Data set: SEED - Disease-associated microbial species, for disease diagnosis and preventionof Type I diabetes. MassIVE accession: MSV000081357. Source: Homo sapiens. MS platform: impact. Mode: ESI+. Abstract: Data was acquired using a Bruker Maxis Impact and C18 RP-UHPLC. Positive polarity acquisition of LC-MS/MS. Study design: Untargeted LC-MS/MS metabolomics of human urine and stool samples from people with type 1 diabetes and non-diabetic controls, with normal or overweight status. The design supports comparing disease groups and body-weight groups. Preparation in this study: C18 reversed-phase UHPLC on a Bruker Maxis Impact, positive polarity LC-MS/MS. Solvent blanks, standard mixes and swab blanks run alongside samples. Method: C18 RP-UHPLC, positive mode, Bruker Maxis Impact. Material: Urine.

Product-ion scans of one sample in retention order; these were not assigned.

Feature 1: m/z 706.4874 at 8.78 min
> 131.0774 2.7
> 184.0788 2.8
> 337.2463 6.5
> 365.1467 25.8
> 366.1478 3.4
> 670.4749 50.5
> 670.9785 36.4
> 671.4762 16.9
> 671.9836 4.6
> 703.4590 3.6
> 703.5358 4.1
> 704.4767 3.9
> 704.5196 3.9
> 706.4890 100.0

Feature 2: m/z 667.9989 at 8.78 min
> 117.0949 53.3
> 175.1397 76.0
> 233.1809 30.3
> 313.2068 31.1
> 331.2215 26.5
> 411.3521 38.1
> 447.3050 46.8
> 505.3531 34.7
> 621.4330 35.2
> 664.4611 50.0
> 665.1226 43.7
> 665.4535 100.0
> 665.5112 66.6
> 666.4473 67.9

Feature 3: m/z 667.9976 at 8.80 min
> 117.0951 55.8
> 175.1399 75.0
> 186.1316 36.2
> 233.1789 38.1
> 389.2612 58.0
> 447.3055 37.2
> 505.3500 49.7
> 621.4401 34.3
> 664.4612 43.6
> 664.7795 84.6
> 665.1165 99.5
> 665.4524 75.3
> 665.5151 100.0
> 666.4707 39.3

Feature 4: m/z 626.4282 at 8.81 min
> 479.0025 3.0
> 559.0308 3.2
> 600.7296 3.9
> 601.4045 4.4
> 603.4261 8.7
> 603.9258 3.2
> 622.0460 4.0
> 623.0502 48.4
> 623.3762 14.3
> 623.4297 5.7
> 624.0473 12.1
> 624.3713 5.9
> 624.7432 28.8
> 626.4307 100.0

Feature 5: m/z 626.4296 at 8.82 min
> 541.0239 7.5
> 601.0694 4.9
> 601.4056 4.1
> 622.0469 3.6
> 623.0493 52.6
> 623.3718 11.6
> 623.4517 7.1
> 623.5106 3.3
> 623.7474 3.4
> 624.0496 15.7
> 624.3697 6.7
> 624.4581 4.5
> 624.7361 27.3
> 626.4293 100.0

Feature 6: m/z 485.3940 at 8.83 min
> 483.3519 7.7
> 485.3946 100.0

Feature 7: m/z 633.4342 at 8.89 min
> 123.1209 2.7
> 158.9688 4.6
> 226.9601 10.1
> 447.3326 7.9
> 608.7277 2.8
> 630.4343 7.8
> 630.5446 2.9
> 630.7623 4.4
> 630.9394 4.3
> 631.0930 11.5
> 631.3090 3.2
> 631.4399 39.7
> 631.4916 30.1
> 633.4354 100.0

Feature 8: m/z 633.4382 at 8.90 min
> 158.9701 6.5
> 226.9584 7.5
> 331.1112 2.9
> 337.1207 2.7
> 608.3951 2.8
> 613.4691 2.9
> 630.4303 12.1
> 630.7613 5.0
> 630.9376 6.3
> 631.0869 5.2
> 631.4391 33.7
> 631.4847 23.7
> 631.7484 2.6
> 633.4398 100.0

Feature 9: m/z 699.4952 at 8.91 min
> 117.0950 2.2
> 175.1415 1.7
> 349.1905 1.7
> 365.1468 1.5
> 459.3393 3.1
> 505.3541 1.6
> 563.3906 1.8
> 669.4827 1.4
> 669.9713 1.8
> 696.1132 2.3
> 696.4551 4.0
> 697.4869 5.2
> 697.9810 3.0
> 699.4977 100.0

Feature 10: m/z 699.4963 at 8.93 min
> 175.1373 0.8
> 226.9585 0.9
> 306.2901 0.8
> 349.1898 1.9
> 459.3368 1.3
> 505.3478 1.3
> 652.4208 0.9
> 679.7832 1.0
> 696.1196 1.5
> 696.4655 2.7
> 696.7764 1.0
> 697.4855 4.4
> 697.9810 1.9
> 699.4964 100.0

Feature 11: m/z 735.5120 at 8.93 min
> 337.1156 6.3
> 699.4993 33.5
> 700.0013 20.6
> 700.5035 10.5
> 700.9944 3.8
> 701.5036 2.3
> 713.8306 3.1
> 731.9980 3.1
> 732.4985 3.4
> 732.5416 7.3
> 733.1600 3.0
> 733.4996 8.3
> 733.5599 12.5
> 735.5110 100.0

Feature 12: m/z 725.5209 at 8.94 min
> 131.0748 8.5
> 337.1173 10.0
> 438.3014 6.5
> 621.3414 10.4
> 679.4750 7.2
> 721.9179 7.0
> 722.0078 11.6
> 722.4130 10.4
> 722.4957 35.7
> 722.9980 19.5
> 723.4158 14.9
> 723.5017 21.6
> 723.9905 6.6
> 725.5198 100.0
